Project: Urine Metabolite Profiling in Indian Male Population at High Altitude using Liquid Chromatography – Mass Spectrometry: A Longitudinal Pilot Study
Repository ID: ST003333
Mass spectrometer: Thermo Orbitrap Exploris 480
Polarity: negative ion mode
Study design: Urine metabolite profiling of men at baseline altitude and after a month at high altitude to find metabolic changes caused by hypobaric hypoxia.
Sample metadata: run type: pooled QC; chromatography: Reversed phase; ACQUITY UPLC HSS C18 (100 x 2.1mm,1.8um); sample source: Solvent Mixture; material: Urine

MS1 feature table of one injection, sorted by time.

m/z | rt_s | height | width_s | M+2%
225.0759 | 281 | 1.2e7 | 4 | -
209.0672 | 281 | 9.7e6 | 5 | -
119.0347 | 281 | 8.6e6 | 6 | -
385.1125 | 281 | 8.0e6 | 4 | -
139.0397 | 281 | 7.6e6 | 12 | -
291.0976 | 281 | 6.0e6 | 4 | -
327.0710 | 281 | 3.7e6 | 5 | -
415.1593 | 281 | 3.7e6 | 4 | -
391.2071 | 281 | 3.4e6 | 7 | -
426.1027 | 281 | 3.3e6 | 4 | -
347.1697 | 281 | 2.9e6 | 5 | -
331.0659 | 281 | 2.9e6 | 5 | -
436.1443 | 281 | 2.8e6 | 5 | -
366.1214 | 281 | 2.7e6 | 3 | -
261.0870 | 282 | 1.6e7 | 4 | -
279.0976 | 282 | 1.3e7 | 4 | -
215.0918 | 282 | 1.2e7 | 5 | -
217.1074 | 282 | 1.0e7 | 8 | -
129.0554 | 282 | 9.2e6 | 6 | -
345.0813 | 282 | 6.7e6 | 5 | -
151.0396 | 282 | 6.7e6 | 7 | -
329.0802 | 282 | 4.2e6 | 4 | -
246.0796 | 282 | 3.9e6 | 4 | -
318.0642 | 282 | 2.9e6 | 5 | -
374.1554 | 282 | 2.7e6 | 6 | -
127.0398 | 282 | 2.4e6 | 6 | -
252.0868 | 282 | 2.3e6 | 6 | -
401.1437 | 283 | 1.3e7 | 5 | -
213.0761 | 283 | 1.1e7 | 5 | -
272.0224 | 283 | 8.9e6 | 5 | -
160.0398 | 283 | 8.4e6 | 4 | -
216.0870 | 283 | 5.1e6 | 5 | -
718.1457 | 283 | 4.8e6 | 4 | -
343.0656 | 283 | 4.3e6 | 5 | -
366.0816 | 283 | 3.1e6 | 6 | -
199.0968 | 283 | 2.8e6 | 24 | -
208.0607 | 283 | 2.8e6 | 5 | -
261.0427 | 283 | 2.5e6 | 6 | -
169.0864 | 283 | 2.3e6 | 8 | -
232.1182 | 283 | 2.1e6 | 4 | -
317.0866 | 283 | 2.0e6 | 5 | -
181.0499 | 284 | 1.5e7 | 3 | -
246.9909 | 284 | 1.1e7 | 8 | -
292.0849 | 284 | 9.6e6 | 5 | -
234.0796 | 284 | 8.8e6 | 8 | -
340.0707 | 284 | 5.9e6 | 4 | -
212.0015 | 284 | 5.4e6 | 7 | -
395.0273 | 284 | 5.1e6 | 6 | -
259.1290 | 284 | 5.0e6 | 4 | -
417.1387 | 284 | 4.2e6 | 19 | -
226.0713 | 284 | 3.4e6 | 4 | -
198.0764 | 284 | 2.9e6 | 5 | -
227.1029 | 284 | 2.9e6 | 6 | -
487.1009 | 284 | 2.6e6 | 5 | -
182.0816 | 284 | 2.0e6 | 4 | -
345.1540 | 284 | 1.9e6 | 6 | -
335.0972 | 285 | 1.2e7 | 4 | -
403.1957 | 285 | 7.7e6 | 4 | -
346.0588 | 285 | 5.3e6 | 5 | -
303.0169 | 285 | 3.8e6 | 6 | -
304.0849 | 285 | 3.2e6 | 5 | -
331.1023 | 285 | 3.1e6 | 5 | -
329.0867 | 285 | 2.7e6 | 3 | -
229.0710 | 285 | 2.2e6 | 4 | -
245.1022 | 285 | 1.9e6 | 7 | -
189.0760 | 286 | 1.2e7 | 3 | -
249.0574 | 286 | 3.1e6 | 5 | -
263.0220 | 286 | 3.0e6 | 4 | -
157.0865 | 286 | 2.8e6 | 7 | -
197.0448 | 286 | 2.5e6 | 6 | -
227.0552 | 286 | 2.0e6 | 4 | -
519.1069 | 287 | 1.2e7 | 5 | -
497.1251 | 287 | 9.5e6 | 5 | -
175.0969 | 287 | 5.3e6 | 5 | -
391.1231 | 287 | 4.7e6 | 5 | -
250.9679 | 287 | 4.6e6 | 4 | -
510.0726 | 287 | 4.6e6 | 5 | -
561.2103 | 287 | 4.2e6 | 4 | -
606.1477 | 287 | 4.1e6 | 4 | -
217.0168 | 287 | 3.7e6 | 7 | -
422.0569 | 287 | 3.3e6 | 5 | -
270.0408 | 287 | 2.9e6 | 7 | -
346.0258 | 287 | 2.9e6 | 4 | -
193.0347 | 287 | 2.7e6 | 14 | -
461.1759 | 287 | 2.6e6 | 12 | -
258.0974 | 287 | 2.4e6 | 5 | -
337.0554 | 288 | 1.1e7 | 5 | -
586.1216 | 288 | 1.0e7 | 4 | -
280.0854 | 288 | 5.1e6 | 5 | -
626.2103 | 288 | 3.2e6 | 3 | -
275.0221 | 288 | 3.0e6 | 12 | -
604.1684 | 288 | 2.8e6 | 5 | -
517.0935 | 288 | 2.7e6 | 5 | -
334.0956 | 288 | 2.2e6 | 4 | -
624.1943 | 288 | 2.2e6 | 5 | -
268.0275 | 289 | 8.4e6 | 5 | -
401.1075 | 289 | 4.9e6 | 5 | -
221.0116 | 289 | 4.3e6 | 6 | -
590.1639 | 289 | 2.2e6 | 4 | -
648.2599 | 290 | 1.2e7 | 4 | -
439.1342 | 290 | 7.9e6 | 4 | -
157.0500 | 290 | 7.6e6 | 8 | -
288.0537 | 290 | 5.6e6 | 6 | -
355.1021 | 290 | 5.0e6 | 5 | -
657.3080 | 290 | 4.0e6 | 4 | -
502.1482 | 290 | 3.7e6 | 4 | -
364.1267 | 290 | 3.4e6 | 4 | -
233.1021 | 290 | 3.2e6 | 5 | -
426.1172 | 290 | 2.9e6 | 4 | -
389.1439 | 290 | 2.6e6 | 5 | -
369.1177 | 290 | 2.4e6 | 4 | -
373.1124 | 290 | 2.1e6 | 11 | -
333.1543 | 290 | 2.0e6 | 6 | -
285.0605 | 291 | 9.4e6 | 5 | -
145.0502 | 291 | 7.4e6 | 5 | -
115.0398 | 291 | 6.7e6 | 5 | -
254.1024 | 291 | 5.3e6 | 4 | -
318.1082 | 291 | 2.9e6 | 5 | -
415.1594 | 291 | 2.9e6 | 6 | -
214.1077 | 291 | 2.7e6 | 5 | -
201.0761 | 291 | 2.5e6 | 17 | -
399.0774 | 291 | 2.4e6 | 5 | -
349.0585 | 291 | 2.3e6 | 5 | -
233.0116 | 292 | 1.2e7 | 5 | -
109.0293 | 292 | 7.6e6 | 6 | -
296.0621 | 292 | 5.7e6 | 7 | -
423.0223 | 292 | 5.4e6 | 6 | -
230.1025 | 292 | 5.2e6 | 6 | -
588.1486 | 292 | 3.1e6 | 3 | -
307.1023 | 292 | 3.0e6 | 4 | -
297.0540 | 292 | 2.6e6 | 4 | -
108.0215 | 292 | 1.9e6 | 8 | -
261.0870 | 293 | 1.1e7 | 4 | -
389.1074 | 293 | 1.1e7 | 4 | -
245.0116 | 293 | 1.1e7 | 6 | -
279.0975 | 293 | 1.0e7 | 4 | -
182.0451 | 293 | 7.4e6 | 5 | -
177.0220 | 293 | 5.4e6 | 4 | -
138.0556 | 293 | 4.0e6 | 4 | -
277.0013 | 293 | 3.4e6 | 6 | -
731.2347 | 293 | 3.2e6 | 3 | -
363.1647 | 293 | 2.9e6 | 7 | -
405.2113 | 293 | 2.2e6 | 3 | -
291.1075 | 293 | 2.0e6 | 3 | -
394.1240 | 293 | 1.9e6 | 4 | -
273.1445 | 294 | 1.6e7 | 4 | -
333.1179 | 294 | 1.5e7 | 5 | -
671.1237 | 294 | 1.5e7 | 4 | -
463.0534 | 294 | 1.4e7 | 5 | -
697.2773 | 294 | 1.4e7 | 4 | -
823.2583 | 294 | 9.9e6 | 4 | -
243.1228 | 294 | 8.3e6 | 5 | -
211.0604 | 294 | 8.1e6 | 7 | -
199.0968 | 294 | 6.0e6 | 10 | -
161.0813 | 294 | 3.9e6 | 5 | -
258.0431 | 294 | 3.7e6 | 5 | -
179.0342 | 294 | 3.7e6 | 5 | -
229.1185 | 294 | 3.4e6 | 5 | -
372.0921 | 294 | 2.6e6 | 4 | -
144.0298 | 294 | 2.5e6 | 4 | -
222.0763 | 294 | 2.3e6 | 4 | -
417.1749 | 294 | 2.0e6 | 9 | -
461.1757 | 294 | 1.9e6 | 3 | -
597.2214 | 295 | 1.3e7 | 4 | -
531.0727 | 295 | 1.2e7 | 4 | -
554.1250 | 295 | 7.1e6 | 4 | -
485.0675 | 295 | 6.1e6 | 5 | -
264.9835 | 295 | 5.1e6 | 5 | -
261.0427 | 295 | 4.7e6 | 5 | -
645.1948 | 295 | 4.4e6 | 4 | -
451.1452 | 295 | 3.8e6 | 5 | -
254.9992 | 295 | 3.5e6 | 5 | -
687.2053 | 295 | 3.0e6 | 4 | -
615.1341 | 295 | 2.7e6 | 4 | -
216.1233 | 295 | 2.2e6 | 7 | -
673.2268 | 295 | 2.0e6 | 5 | -
113.0606 | 296 | 1.3e7 | 6 | -
638.1637 | 296 | 1.0e7 | 4 | -
415.1229 | 296 | 8.9e6 | 6 | -
454.0908 | 296 | 8.5e6 | 4 | -
581.1422 | 296 | 7.0e6 | 4 | -
228.9803 | 296 | 5.7e6 | 7 | -
189.1125 | 296 | 5.7e6 | 6 | -
409.0366 | 296 | 5.2e6 | 4 | -
307.0925 | 296 | 4.8e6 | 5 | -
113.0242 | 296 | 4.0e6 | 14 | -
300.0171 | 296 | 3.0e6 | 4 | -
303.0611 | 296 | 3.0e6 | 5 | -
171.0657 | 296 | 2.8e6 | 15 | -
713.2207 | 296 | 2.5e6 | 4 | -
240.0504 | 297 | 1.1e7 | 4 | -
175.0242 | 297 | 9.5e6 | 8 | -
242.9959 | 297 | 8.3e6 | 7 | -
341.0864 | 297 | 7.8e6 | 6 | -
210.0399 | 297 | 4.9e6 | 5 | -
314.1598 | 297 | 4.1e6 | 4 | -
321.1180 | 297 | 3.4e6 | 4 | -
573.0888 | 297 | 2.2e6 | 3 | -
558.1232 | 298 | 1.3e7 | 4 | -
500.1115 | 298 | 9.9e6 | 4 | -
325.0344 | 298 | 7.6e6 | 4 | -
186.0554 | 298 | 7.5e6 | 4 | -
439.1341 | 298 | 6.6e6 | 5 | -
162.0224 | 298 | 6.0e6 | 6 | -
393.1322 | 298 | 5.4e6 | 4 | -
615.2175 | 298 | 3.9e6 | 4 | -
357.1177 | 298 | 3.6e6 | 6 | -
300.0715 | 298 | 2.4e6 | 4 | -
284.1241 | 298 | 2.2e6 | 4 | -
309.0539 | 299 | 9.2e6 | 4 | -
361.1490 | 299 | 8.1e6 | 7 | -
233.1021 | 299 | 6.9e6 | 4 | -
264.0980 | 299 | 6.2e6 | 5 | -
145.0484 | 299 | 6.1e6 | 4 | -
293.1231 | 299 | 6.0e6 | 4 | -
197.0084 | 299 | 5.6e6 | 6 | -
228.0869 | 299 | 5.1e6 | 4 | -
241.1185 | 299 | 4.4e6 | 5 | -
317.1230 | 299 | 2.7e6 | 4 | -
221.0923 | 299 | 2.6e6 | 4 | -
289.1646 | 299 | 2.2e6 | 7 | -
303.1438 | 300 | 1.6e7 | 5 | -
401.1437 | 300 | 1.2e7 | 7 | -
324.0714 | 300 | 9.7e6 | 4 | -
151.0396 | 300 | 9.4e6 | 8 | -
289.0377 | 300 | 6.7e6 | 5 | -
265.9788 | 300 | 6.4e6 | 5 | -
316.1390 | 300 | 5.6e6 | 5 | -
395.1542 | 300 | 4.9e6 | 5 | -
240.9803 | 300 | 3.9e6 | 4 | -
250.9680 | 300 | 3.2e6 | 5 | -
213.9807 | 300 | 2.5e6 | 3 | -
399.1280 | 300 | 2.4e6 | 5 | -
221.9625 | 301 | 1.5e7 | 4 | -
252.0868 | 301 | 1.4e7 | 4 | -
230.1025 | 301 | 8.9e6 | 5 | -
270.0067 | 301 | 7.8e6 | 6 | -
315.0710 | 301 | 7.3e6 | 4 | -
313.0554 | 301 | 7.1e6 | 4 | -
382.0764 | 301 | 6.9e6 | 4 | -
223.9595 | 301 | 6.8e6 | 3 | -
417.1387 | 301 | 6.7e6 | 5 | -
216.9804 | 301 | 5.4e6 | 3 | -
340.0659 | 301 | 5.0e6 | 3 | -
256.1180 | 301 | 3.5e6 | 4 | -
349.1490 | 301 | 3.0e6 | 4 | -
257.1020 | 301 | 2.8e6 | 15 | -
131.0346 | 301 | 2.5e6 | 5 | -
179.0474 | 302 | 8.8e6 | 7 | -
132.0448 | 302 | 7.9e6 | 7 | -
228.0504 | 302 | 5.9e6 | 6 | -
524.0780 | 302 | 5.2e6 | 7 | -
526.0640 | 302 | 4.4e6 | 4 | -
227.9964 | 302 | 3.5e6 | 9 | -
348.1109 | 302 | 3.2e6 | 9 | -
214.0268 | 302 | 2.9e6 | 8 | -
326.0328 | 302 | 2.8e6 | 8 | -
331.1387 | 302 | 2.8e6 | 4 | -
160.0398 | 302 | 2.6e6 | 9 | -
150.0556 | 302 | 2.4e6 | 4 | -
148.0400 | 302 | 2.3e6 | 5 | -
203.0052 | 302 | 2.1e6 | 11 | -
301.1281 | 303 | 1.3e7 | 7 | -
560.1057 | 303 | 1.1e7 | 4 | -
215.0916 | 303 | 8.5e6 | 15 | -
226.3909 | 303 | 7.4e6 | 4 | -
373.0760 | 303 | 7.1e6 | 4 | -
194.0451 | 303 | 6.8e6 | 6 | -
590.1531 | 303 | 6.2e6 | 9 | -
293.1132 | 303 | 6.1e6 | 4 | -
595.0853 | 303 | 5.2e6 | 4 | -
189.0759 | 303 | 4.1e6 | 5 | -
413.0410 | 303 | 3.8e6 | 6 | -
196.0430 | 303 | 3.4e6 | 7 | -
181.0711 | 303 | 2.7e6 | 58 | -
630.1473 | 303 | 2.5e6 | 8 | -
291.0534 | 304 | 9.2e6 | 8 | -
212.9984 | 304 | 9.1e6 | 8 | -
647.1379 | 304 | 8.7e6 | 5 | -
251.0122 | 304 | 8.3e6 | 6 | -
258.0068 | 304 | 7.2e6 | 5 | -
274.9856 | 304 | 7.2e6 | 4 | -
385.1125 | 304 | 4.5e6 | 18 | -
506.1218 | 304 | 2.8e6 | 5 | -
421.1698 | 304 | 2.3e6 | 14 | -
187.0606 | 304 | 2.0e6 | 13 | -
248.0952 | 305 | 1.0e7 | 5 | -
655.0456 | 305 | 6.8e6 | 8 | -
403.1956 | 305 | 6.7e6 | 4 | -
178.0432 | 305 | 6.5e6 | 7 | -
616.2045 | 305 | 6.1e6 | 5 | -
442.0367 | 305 | 4.3e6 | 8 | -
283.9860 | 305 | 2.7e6 | 22 | -
434.1286 | 305 | 2.3e6 | 8 | -
521.0852 | 306 | 9.2e6 | 5 | -
446.9920 | 306 | 8.7e6 | 11 | -
672.0723 | 306 | 8.2e6 | 8 | -
243.9911 | 306 | 6.6e6 | 13 | -
457.1633 | 306 | 4.9e6 | 3 | -
292.0851 | 306 | 3.4e6 | 7 | -
306.1005 | 306 | 3.0e6 | 5 | -
543.0364 | 306 | 2.7e6 | 4 | -
700.1032 | 306 | 2.7e6 | 6 | -
670.1721 | 307 | 1.3e7 | 5 | -
612.1006 | 307 | 1.1e7 | 4 | -
470.0679 | 307 | 9.1e6 | 10 | -
129.0554 | 307 | 4.9e6 | 7 | -
538.0689 | 307 | 4.0e6 | 10 | -
658.1788 | 307 | 3.2e6 | 10 | -
665.1210 | 307 | 2.6e6 | 4 | -
349.0222 | 307 | 2.2e6 | 4 | -
177.0401 | 307 | 2.1e6 | 13 | -
341.0864 | 308 | 1.6e7 | 5 | -
399.0917 | 308 | 1.4e7 | 5 | -
554.0953 | 308 | 1.3e7 | 6 | -
291.9581 | 308 | 1.1e7 | 10 | -
334.1317 | 308 | 8.2e6 | 5 | -
286.0744 | 308 | 7.3e6 | 5 | -
256.9751 | 308 | 6.4e6 | 5 | -
660.1947 | 308 | 4.6e6 | 8 | -
172.0973 | 308 | 4.4e6 | 5 | -
229.0167 | 308 | 3.8e6 | 8 | -
139.0396 | 308 | 3.0e6 | 3 | -
580.0743 | 308 | 2.2e6 | 4 | -
572.1420 | 308 | 2.1e6 | 8 | -
531.1094 | 308 | 2.0e6 | 4 | -
303.1088 | 309 | 1.4e7 | 4 | -
569.1054 | 309 | 1.4e7 | 6 | -
356.0973 | 309 | 1.4e7 | 6 | -
345.1541 | 309 | 1.3e7 | 5 | -
179.0343 | 309 | 1.1e7 | 6 | -
568.1108 | 309 | 9.5e6 | 8 | -
620.1565 | 309 | 8.4e6 | 4 | -
407.1477 | 309 | 7.8e6 | 5 | -
558.1629 | 309 | 7.4e6 | 5 | -
614.1525 | 309 | 7.2e6 | 11 | -
543.1200 | 309 | 4.4e6 | 4 | -
729.1262 | 309 | 4.1e6 | 4 | -
652.1434 | 309 | 4.0e6 | 6 | -
333.1542 | 309 | 3.9e6 | 7 | -
628.1319 | 309 | 3.8e6 | 7 | -
187.0969 | 309 | 3.6e6 | 8 | -
574.1581 | 309 | 3.5e6 | 12 | -
576.1735 | 309 | 3.2e6 | 6 | -
632.1630 | 309 | 3.2e6 | 7 | -
391.1594 | 309 | 2.6e6 | 7 | -
367.0655 | 309 | 2.3e6 | 4 | -
159.0656 | 309 | 2.3e6 | 5 | -
602.1165 | 309 | 2.1e6 | 6 | -
673.0756 | 309 | 2.1e6 | 5 | -
658.2153 | 310 | 8.3e6 | 5 | -
197.9860 | 310 | 7.3e6 | 7 | -
246.9908 | 310 | 6.4e6 | 9 | -
228.0870 | 310 | 3.4e6 | 5 | -
201.0761 | 310 | 3.3e6 | 14 | -
169.0500 | 310 | 3.3e6 | 4 | -
630.1839 | 310 | 2.8e6 | 5 | -
667.1362 | 310 | 2.5e6 | 4 | -
574.1215 | 310 | 2.3e6 | 5 | -
618.1843 | 310 | 2.2e6 | 8 | -
570.1265 | 310 | 2.1e6 | 7 | -
287.1489 | 310 | 2.0e6 | 24 | -
197.8072 | 311 | 1.3e7 | 4 | -
445.2062 | 311 | 1.2e7 | 6 | -
199.8043 | 311 | 6.9e6 | 4 | -
515.0415 | 311 | 5.2e6 | 4 | -
347.1332 | 311 | 4.8e6 | 5 | -
534.1268 | 311 | 4.6e6 | 5 | -
242.9960 | 311 | 4.0e6 | 5 | -
361.1125 | 311 | 3.9e6 | 5 | -
340.0660 | 311 | 3.4e6 | 4 | -
319.0481 | 311 | 2.9e6 | 4 | -
604.1321 | 311 | 2.5e6 | 3 | -
560.1423 | 311 | 2.3e6 | 6 | -
358.1606 | 311 | 2.2e6 | 4 | -
634.1789 | 311 | 2.0e6 | 8 | -
300.0172 | 312 | 1.6e7 | 5 | -
259.1177 | 312 | 1.0e7 | 6 | -
195.8101 | 312 | 8.5e6 | 4 | -
616.1684 | 312 | 5.8e6 | 10 | -
222.0763 | 312 | 5.7e6 | 4 | -
289.0013 | 312 | 5.0e6 | 5 | -
426.0139 | 312 | 4.4e6 | 10 | -
227.0011 | 312 | 4.4e6 | 6 | -
373.1489 | 312 | 3.4e6 | 3 | -
391.1231 | 312 | 3.0e6 | 5 | -
612.1368 | 312 | 2.3e6 | 9 | -
239.0552 | 313 | 1.5e7 | 5 | -
321.1179 | 313 | 1.1e7 | 7 | -
369.0269 | 313 | 1.0e7 | 5 | -
569.1424 | 313 | 8.5e6 | 4 | -
584.1056 | 313 | 7.7e6 | 6 | -
445.1699 | 313 | 5.6e6 | 22 | -
498.0932 | 313 | 4.4e6 | 5 | -
242.0119 | 313 | 3.4e6 | 4 | -
439.1343 | 313 | 2.8e6 | 8 | -
167.0377 | 313 | 2.8e6 | 5 | -
667.2698 | 313 | 2.6e6 | 7 | -
637.2588 | 313 | 2.4e6 | 7 | -
393.1387 | 313 | 2.0e6 | 10 | -
